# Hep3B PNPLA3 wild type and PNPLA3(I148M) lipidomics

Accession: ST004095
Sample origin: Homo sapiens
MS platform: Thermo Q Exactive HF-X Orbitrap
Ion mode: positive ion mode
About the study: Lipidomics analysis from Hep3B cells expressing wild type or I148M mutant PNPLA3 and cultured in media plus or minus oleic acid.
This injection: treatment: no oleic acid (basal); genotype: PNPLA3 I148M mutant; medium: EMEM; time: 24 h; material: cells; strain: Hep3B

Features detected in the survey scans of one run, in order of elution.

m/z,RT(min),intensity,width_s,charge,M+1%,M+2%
657.5928,12.26,9.8e5,26,-,-,-
886.6314,12.28,2.2e6,15,1,63,27
274.2738,12.28,1.3e6,21,-,-,-
482.4048,12.28,1.1e6,28,-,-,-
699.6031,12.28,9.2e5,23,-,-,-
644.4941,12.28,9.0e5,24,1,45,-
438.3788,12.28,6.8e5,25,-,-,-
703.6549,12.28,5.9e5,17,-,-,-
801.6099,12.29,9.3e5,13,1,42,-
496.4204,12.29,8.5e5,29,-,-,-
719.6080,12.29,7.0e5,15,-,-,-
313.3211,12.29,5.9e5,18,-,-,-
742.5735,12.31,1.2e6,21,1,46,-
658.5960,12.31,5.9e5,18,-,-,-
745.6554,12.32,1.9e6,13,-,-,-
665.6552,12.32,1.8e6,28,-,-,-
729.6599,12.32,1.2e6,14,-,-,-
707.6048,12.32,1.1e6,16,1,45,-
592.5378,12.32,8.2e5,17,-,-,-
820.5802,12.34,2.4e6,12,-,-,-
526.4311,12.34,1.8e6,28,-,-,-
614.4836,12.34,1.6e6,41,-,-,-
665.5980,12.34,1.5e6,18,-,-,-
730.6831,12.34,5.8e5,10,-,-,-
844.5840,12.35,2.7e6,8,1,49,-
723.6017,12.35,1.5e6,21,1,53,-
540.4469,12.35,1.1e6,21,1,32,-
584.4728,12.35,1.1e6,26,-,-,-
512.4156,12.35,8.6e5,27,-,-,-
608.5246,12.35,8.1e5,6,-,-,-
704.5553,12.35,7.1e5,9,-,-,-
1557.1691,12.35,6.0e5,12,-,-,-
829.6252,12.35,5.8e5,11,-,-,-
832.5823,12.37,7.2e6,26,1,53,-
681.6502,12.37,4.7e6,26,1,49,-
703.6252,12.37,2.2e6,23,1,27,-
848.5560,12.37,1.2e6,9,-,-,-
666.6583,12.37,1.1e6,28,-,-,-
801.5682,12.37,5.8e5,4,-,-,-
821.5845,12.38,1.2e6,11,-,-,-
823.5447,12.38,9.7e5,6,-,-,-
810.6893,12.38,8.0e5,11,-,-,-
468.3891,12.38,5.7e5,21,-,-,-
718.5738,12.40,7.1e6,15,1,46,-
784.6701,12.40,1.4e6,4,-,-,-
882.5977,12.40,9.5e5,5,-,-,-
784.6506,12.40,8.4e5,4,-,-,-
246.1011,12.40,8.1e5,24,-,-,-
672.5257,12.40,7.6e5,27,-,-,-
790.5760,12.40,7.1e5,7,-,-,-
810.5111,12.40,6.8e5,10,-,-,-
791.5728,12.40,6.1e5,11,-,-,-
856.5816,12.43,4.3e6,5,1,65,-
744.5888,12.43,2.1e6,11,1,48,-
821.6255,12.43,7.9e5,5,-,-,-
728.7839,12.46,4.6e6,10,-,-,-
740.4235,12.46,4.4e6,10,-,-,-
772.5237,12.46,2.8e6,6,-,-,-
729.7776,12.46,2.2e6,10,-,-,-
741.4372,12.46,1.7e6,7,-,-,-
719.5411,12.46,1.2e6,4,-,-,-
1568.1592,12.47,3.4e6,5,1,119,-
932.6226,12.47,3.4e6,5,1,52,-
546.5242,12.47,3.4e6,7,1,52,-
1465.1687,12.47,2.8e6,5,1,83,-
1490.1130,12.47,2.0e6,8,-,-,-
1594.1769,12.47,2.0e6,6,1,111,-
601.5181,12.47,1.3e6,5,-,-,-
564.5347,12.49,3.1e6,8,1,47,-
1476.1000,12.49,2.3e6,5,1,81,-
745.5562,12.49,2.0e6,7,-,-,-
1492.1218,12.49,1.9e6,4,-,-,-
655.5655,12.49,1.6e6,4,-,-,-
1518.1445,12.50,3.6e6,7,1,77,-
1506.1424,12.50,3.5e6,5,1,43,-
1502.1172,12.50,2.7e6,10,1,121,-
1125.8508,12.50,1.5e6,5,-,-,-
1542.1440,12.51,1.8e6,8,-,-,-
759.0678,12.51,1.3e6,6,-,-,-
214.4485,12.53,4.4e6,10,-,-,-
1596.1904,12.53,2.8e6,12,1,125,-
906.6057,12.54,5.7e6,5,1,40,-
629.5497,12.54,4.3e6,6,1,64,-
1138.3586,12.54,2.2e6,4,-,-,-
302.7929,12.56,1.7e6,23,-,-,-
760.1836,12.57,3.9e6,8,-,-,-
1518.6463,12.57,2.2e6,6,-,-,-
1151.3648,12.57,1.7e6,8,-,-,-
1528.1280,12.59,4.1e6,9,1,83,49
1900.4544,12.59,2.7e6,9,2,132,-
1532.6533,12.59,2.2e6,13,-,-,-
1526.1129,12.60,3.0e6,9,1,100,-
761.2057,12.60,1.7e6,7,-,-,-
755.4797,12.62,6.5e6,13,-,-,-
760.4565,12.62,5.7e6,18,2,82,-
767.7711,12.62,5.3e6,15,-,-,-
1585.1050,12.62,1.7e6,5,-,-,-
651.5350,12.63,5.8e6,9,1,48,-
1550.1914,12.63,2.5e6,11,-,-,-
1531.6505,12.63,2.0e6,12,-,-,-
779.5585,12.63,1.9e6,11,2,105,-
760.4116,12.64,3.5e6,19,-,-,-
1578.1461,12.64,3.5e6,7,1,89,78
772.0760,12.64,2.8e6,13,-,-,-
214.4452,12.66,4.9e6,9,-,-,-
728.6037,12.66,4.5e6,6,1,41,-
1151.8662,12.66,3.1e6,14,2,85,-
1545.1626,12.66,2.7e6,24,-,-,-
824.6157,12.66,2.2e6,25,-,-,-
761.9848,12.66,2.1e6,13,-,-,-
1164.8747,12.66,1.5e6,8,-,-,-
551.5036,12.67,2.6e6,8,-,-,-
1542.1455,12.67,2.2e6,10,1,92,-
788.6496,12.67,1.8e6,5,-,-,-
910.6465,12.70,7.6e6,7,1,50,28
313.2733,12.70,3.2e6,7,-,-,-
840.5749,12.72,5.7e6,10,1,52,-
1544.6566,12.72,1.8e6,11,-,-,-
214.4482,12.73,3.5e6,4,-,-,-
785.0848,12.75,1.4e6,4,-,-,-
815.5624,12.75,1.4e6,12,-,-,-
781.1821,12.75,1.3e6,9,-,-,-
820.5849,12.76,7.3e6,10,1,56,21
1573.1967,12.76,4.5e6,18,1,51,-
1452.0992,12.76,2.3e6,10,1,86,-
780.1921,12.78,2.6e6,16,-,-,-
793.0866,12.78,2.6e6,16,-,-,-
1507.1418,12.79,3.4e6,14,-,-,-
1436.0683,12.80,7.4e6,7,1,91,50
882.6064,12.80,2.9e6,10,-,-,-
814.5591,12.80,2.3e6,18,-,-,-
760.1892,12.80,1.9e6,5,1,50,-
1501.1005,12.80,1.7e6,6,-,-,-
1465.0939,12.80,1.6e6,8,-,-,-
750.5445,12.82,4.0e6,7,1,44,-
787.6717,12.82,1.7e6,6,-,-,-
740.5196,12.83,4.4e6,12,1,45,-
1000.8998,12.83,2.3e6,6,-,-,-
788.6503,12.83,1.4e6,7,-,-,-
794.1030,12.83,1.1e6,6,-,-,-
1572.1919,12.85,4.7e6,16,-,-,-
986.8852,12.85,2.0e6,6,-,-,-
798.5402,12.86,2.1e6,23,-,-,-
1508.1489,12.86,1.5e6,11,-,-,-
1526.1114,12.88,2.0e6,7,1,95,-
1001.9054,12.88,1.7e6,16,-,-,-
766.5355,12.89,6.0e6,8,1,44,-
1531.1468,12.89,5.9e6,16,1,60,-
963.9051,12.89,5.7e6,6,1,69,22
809.5868,12.89,4.2e6,19,-,-,-
1596.1920,12.89,2.7e6,9,1,82,53
824.5574,12.89,9.5e5,7,-,-,-
1488.0987,12.91,7.0e6,8,1,96,51
1570.1783,12.91,5.2e6,11,1,102,-
786.6660,12.91,5.0e6,13,-,-,-
866.5891,12.91,2.7e6,6,1,59,-
738.6534,12.91,1.0e6,4,-,-,-
810.6888,12.92,2.3e6,6,-,-,-
537.5353,12.92,1.5e6,25,-,-,-
702.5351,12.92,8.8e5,4,-,-,-
202.6512,12.92,6.8e5,9,-,-,-
794.6092,12.94,1.2e6,6,-,-,-
302.7887,12.94,1.0e6,8,-,-,-
202.6467,12.94,6.5e5,4,-,-,-
832.5820,12.95,5.2e6,9,1,48,-
1486.0836,12.95,5.2e6,7,1,111,-
817.3872,12.95,1.1e6,17,-,-,-
703.6258,12.95,9.6e5,11,-,-,-
1551.1200,12.97,1.3e6,6,-,-,-
706.5703,12.97,1.1e6,8,-,-,-
667.6144,12.97,8.6e5,9,-,-,-
1578.1466,12.98,7.0e6,10,-,-,-
754.6164,12.98,2.1e6,29,-,-,-
1605.1650,12.98,1.5e6,14,-,-,-
1582.1657,12.98,9.3e5,8,-,-,-
1502.1152,13.00,2.6e6,14,-,-,-
1932.8729,13.00,1.3e6,7,-,-,-
1917.8946,13.00,1.3e6,6,-,-,-
579.5345,13.01,4.6e6,7,1,41,-
214.4445,13.01,2.7e6,16,-,-,-
1005.8562,13.01,2.4e6,9,1,74,-
768.1613,13.01,2.0e6,9,1,57,-
769.4506,13.01,1.8e6,8,-,-,-
1579.1510,13.02,6.4e6,11,1,69,38
1919.8767,13.02,2.3e6,5,2,198,-
1917.3948,13.02,1.5e6,8,-,-,-
1537.6047,13.02,1.3e6,5,-,-,-
1171.7995,13.02,9.2e5,7,-,-,-
836.6629,13.02,9.0e5,18,-,-,-
864.6379,13.02,8.3e5,16,-,-,-
1558.0893,13.04,3.6e6,10,1,113,73
1503.1190,13.04,2.1e6,12,-,-,-
1916.8955,13.04,2.0e6,6,-,-,-
341.3046,13.04,1.2e6,10,-,-,-
783.6373,13.04,1.2e6,17,-,-,-
768.3993,13.05,2.1e6,6,-,-,-
214.4478,13.05,2.0e6,5,-,-,-
1931.3715,13.05,1.5e6,5,1,92,-
852.5074,13.05,1.2e6,7,-,-,-
908.6216,13.05,1.2e6,7,-,-,-
762.3666,13.07,5.9e6,5,-,-,-
774.8145,13.07,5.8e6,8,-,-,-
775.8310,13.07,3.1e6,5,-,-,-
763.3576,13.07,2.6e6,7,-,-,-
806.5060,13.07,2.1e6,11,1,43,-
1545.1103,13.07,1.7e6,9,-,-,-
552.5352,13.07,1.2e6,6,-,-,-
1929.3992,13.07,7.7e5,5,-,-,-
820.5847,13.08,2.1e6,18,1,62,-
1516.1281,13.08,1.7e6,14,1,81,51
792.5393,13.08,1.4e6,6,-,-,-
631.5646,13.08,1.3e6,13,-,-,-
1562.1147,13.10,6.4e6,8,1,109,65
540.5347,13.10,1.5e6,8,-,-,-
534.5240,13.10,1.3e6,8,-,-,-
767.7700,13.10,9.4e5,6,-,-,-
866.5893,13.11,1.5e6,11,-,-,-
1550.1155,13.11,1.4e6,9,1,95,-
1576.1295,13.11,8.4e5,12,1,109,-
733.6208,13.13,6.2e6,12,1,45,-
653.5493,13.13,3.1e6,7,1,63,-
777.5637,13.13,2.3e6,8,1,35,-
1557.1576,13.13,1.7e6,20,-,-,-
799.5443,13.13,1.7e6,12,1,37,-
1588.1343,13.13,9.8e5,7,-,-,-
832.5820,13.14,4.6e6,10,1,55,-
816.5504,13.14,1.8e6,6,-,-,-
780.1891,13.14,1.6e6,11,-,-,-
793.0910,13.14,1.2e6,12,-,-,-
1604.1613,13.14,1.0e6,13,-,-,-
732.5892,13.14,9.9e5,9,-,-,-
858.5987,13.14,9.5e5,11,-,-,-
814.5586,13.14,8.6e5,19,-,-,-
781.1812,13.14,7.3e5,25,-,-,-
794.1060,13.14,7.2e5,4,-,-,-
1534.1803,13.14,6.4e5,7,-,-,-
641.5131,13.16,1.3e6,8,-,-,-
1449.0888,13.16,1.0e6,4,1,89,-
828.5731,13.16,9.1e5,10,-,-,-
867.5947,13.16,7.9e5,5,-,-,-
684.5558,13.17,7.3e6,8,1,45,14
663.4953,13.17,1.6e6,6,-,-,-
1542.1435,13.17,1.0e6,12,1,85,-
689.5131,13.17,9.9e5,7,-,-,-
1283.8203,13.17,9.8e5,7,-,-,-
730.5370,13.17,6.8e5,49,-,-,-
706.5380,13.18,3.7e6,44,1,52,-
1596.1904,13.18,1.3e6,9,-,-,-
679.4691,13.18,1.1e6,7,-,-,-
804.6216,13.18,1.0e6,7,-,-,-
850.5593,13.18,9.3e5,3,-,-,-
787.0157,13.18,6.4e5,5,-,-,-
786.5148,13.20,2.9e6,19,1,54,-
786.5324,13.20,2.5e6,17,1,55,-
1598.2080,13.20,8.4e5,14,-,-,-
550.6283,13.21,6.2e6,9,-,-,-
551.6317,13.21,3.6e6,6,-,-,-
1546.1819,13.21,2.5e6,16,1,109,60
1572.1958,13.21,2.2e6,12,1,80,56
302.7907,13.21,5.7e5,14,-,-,-
1478.1145,13.23,9.5e5,17,1,85,-
1518.1469,13.23,9.2e5,14,1,110,-
1515.1164,13.24,7.5e5,8,-,-,-
1476.1059,13.24,7.3e5,9,-,-,-
753.5484,13.26,6.9e6,6,1,44,-
1531.1505,13.26,5.1e6,9,1,52,28
1335.8506,13.26,1.0e6,10,1,73,-
1541.1408,13.26,9.0e5,7,-,-,-
1553.1321,13.26,8.7e5,10,-,-,-
552.6352,13.26,8.3e5,7,-,-,-
782.5049,13.26,7.7e5,8,-,-,-
1488.1000,13.27,5.9e6,5,1,98,48
313.2734,13.27,5.5e6,9,1,26,-
551.5032,13.27,3.6e6,8,1,41,-
1504.1308,13.27,3.5e6,10,1,95,54
786.6861,13.27,3.5e6,20,1,54,-
786.6667,13.27,2.3e6,19,1,54,-
282.2790,13.27,2.0e6,8,-,-,-
752.5591,13.27,1.1e6,10,-,-,-
782.6058,13.27,8.0e5,5,-,-,-
786.4662,13.27,8.0e5,7,-,-,-
809.6506,13.29,4.1e6,16,-,-,-
790.6135,13.29,2.1e6,13,-,-,-
566.5504,13.29,2.0e6,7,1,45,-
816.5755,13.29,1.5e6,17,-,-,-
1510.0780,13.29,8.5e5,5,1,73,-
1527.1197,13.29,7.0e5,10,-,-,-
828.5053,13.29,6.2e5,7,-,-,-
794.6049,13.30,1.8e6,14,-,-,-
1148.7672,13.30,1.7e6,7,1,69,-
1482.9034,13.30,1.2e6,6,1,63,-
1552.1273,13.30,1.1e6,17,-,-,-
703.5742,13.30,9.7e5,41,-,-,-
738.6506,13.30,7.6e5,7,-,-,-
750.5262,13.30,6.2e5,6,-,-,-
824.5566,13.32,3.1e6,20,-,-,-
214.4424,13.32,1.3e6,18,-,-,-
779.5646,13.33,2.1e6,11,-,-,-
810.6511,13.33,2.0e6,11,-,-,-
841.5794,13.33,9.3e5,13,1,55,-
817.5785,13.33,8.1e5,22,-,-,-
944.5573,13.33,7.0e5,10,-,-,-
794.1049,13.33,6.8e5,14,-,-,-
795.6077,13.34,8.6e5,13,-,-,-
802.5750,13.34,6.3e5,11,-,-,-
796.0761,13.34,6.3e5,8,-,-,-
341.3049,13.36,9.1e5,8,-,-,-
631.5655,13.37,5.4e6,6,1,38,11
908.6215,13.37,4.3e6,7,1,54,17
825.5592,13.37,1.7e6,19,1,54,-
771.6351,13.37,1.6e6,15,1,45,-
891.5951,13.37,1.5e6,7,1,52,-
468.3892,13.37,7.0e5,82,-,-,-
809.0832,13.37,6.6e5,7,-,-,-
913.5771,13.37,5.8e5,7,-,-,-
805.6253,13.37,5.7e5,19,-,-,-
1279.8240,13.39,2.7e6,6,1,76,33
830.6380,13.39,1.7e6,18,1,63,21
745.6569,13.39,1.7e6,10,1,50,-
876.5690,13.39,9.4e5,20,-,-,-
732.6108,13.39,5.8e5,13,-,-,-
660.5567,13.39,5.7e5,6,-,-,-
798.5990,13.40,4.6e6,17,1,47,-
798.5413,13.40,2.3e6,23,-,-,-
614.4836,13.40,2.1e6,428,-,-,-
658.5100,13.40,1.9e6,429,-,-,-
1027.9123,13.40,1.0e6,12,-,-,-
829.6782,13.40,9.6e5,11,1,56,-
818.6052,13.42,4.0e6,16,1,47,-
1006.8596,13.42,9.4e5,13,-,-,-
1324.0444,13.42,8.7e5,7,1,53,-
615.5340,13.42,6.3e5,7,-,-,-
965.9126,13.42,6.2e5,51,-,-,-
1349.0576,13.43,1.5e6,8,1,97,48
986.8851,13.43,1.0e6,15,-,-,-
1001.9055,13.45,6.6e5,66,-,-,-
579.4382,13.46,4.5e6,7,1,39,-
1309.8351,13.46,1.7e6,6,1,54,26
1323.0425,13.46,1.2e6,8,-,-,-
691.5266,13.46,1.1e6,6,-,-,-
1106.7557,13.46,1.1e6,8,1,70,-
1119.9135,13.46,7.8e5,6,1,85,-
1326.8617,13.46,7.4e5,8,1,77,-
767.6030,13.46,7.1e5,13,-,-,-
558.5089,13.48,6.6e6,6,1,36,10
285.2422,13.48,4.2e6,7,1,23,-
523.4718,13.48,4.0e6,6,1,39,-
806.5679,13.48,3.1e6,10,1,53,-
686.5742,13.48,1.8e6,5,-,-,-
1098.9843,13.48,8.4e5,4,1,62,-
1331.8193,13.48,5.8e5,8,-,-,-
628.4992,13.49,1.1e6,76,-,-,-
1129.9552,13.52,5.7e6,6,1,88,29
986.7131,13.52,1.5e6,7,1,57,-
848.6164,13.52,1.2e6,14,1,59,-
214.4467,13.52,1.0e6,17,-,-,-
1534.1755,13.52,6.1e5,18,-,-,-
1145.9290,13.52,5.8e5,4,-,-,-
1375.0738,13.54,7.8e5,22,-,-,-
688.5507,13.55,7.5e5,6,-,-,-
1080.7400,13.57,3.9e6,8,1,63,28
664.4574,13.57,1.6e6,67,-,-,-
1097.7671,13.57,6.7e5,8,1,97,-
1102.7224,13.57,6.5e5,15,-,-,-
750.5914,13.58,7.0e6,17,-,-,-
820.5840,13.58,6.9e6,7,1,53,-
549.4876,13.58,5.6e6,9,1,37,10
655.4693,13.58,4.5e6,7,1,42,20
862.6310,13.58,3.9e6,18,1,61,-
617.5130,13.58,2.7e6,5,1,45,-
1205.9857,13.58,2.1e6,7,1,96,-
361.2735,13.58,1.3e6,6,1,29,-
781.5562,13.58,8.9e5,45,-,-,-
567.4981,13.58,6.1e5,8,-,-,-
742.6208,13.58,6.1e5,11,-,-,-
1376.0771,13.58,5.9e5,22,-,-,-
888.6474,13.58,5.6e5,21,-,-,-
605.4540,13.60,5.9e6,11,1,37,11
1253.8093,13.60,9.5e5,6,1,83,-
1151.0154,13.60,9.4e5,6,1,86,-
287.2367,13.60,6.6e5,5,-,-,-
311.2578,13.61,6.2e6,8,1,24,7
797.6533,13.61,4.6e6,16,1,57,16
667.5182,13.61,1.2e6,11,-,-,-
1171.9462,13.61,6.0e5,10,1,86,-
339.2892,13.63,5.1e6,11,1,28,-
780.5520,13.63,1.8e6,46,-,-,-
1232.0022,13.63,1.5e6,10,1,79,-
1181.9866,13.64,5.0e6,9,1,80,36
575.5030,13.64,3.4e6,8,1,48,-
524.5403,13.64,1.9e6,7,1,31,-
643.5290,13.64,1.7e6,11,1,66,-
617.5495,13.64,1.0e6,6,1,43,-
1149.7961,13.64,6.4e5,6,1,80,-
768.3367,13.64,6.3e5,18,-,-,-
1177.0304,13.64,6.3e5,7,-,-,-
631.4698,13.66,4.6e6,7,1,42,14
702.5424,13.66,4.4e6,12,1,44,12
1208.0013,13.66,2.2e6,8,1,92,42
1364.0783,13.66,8.7e5,15,1,55,-
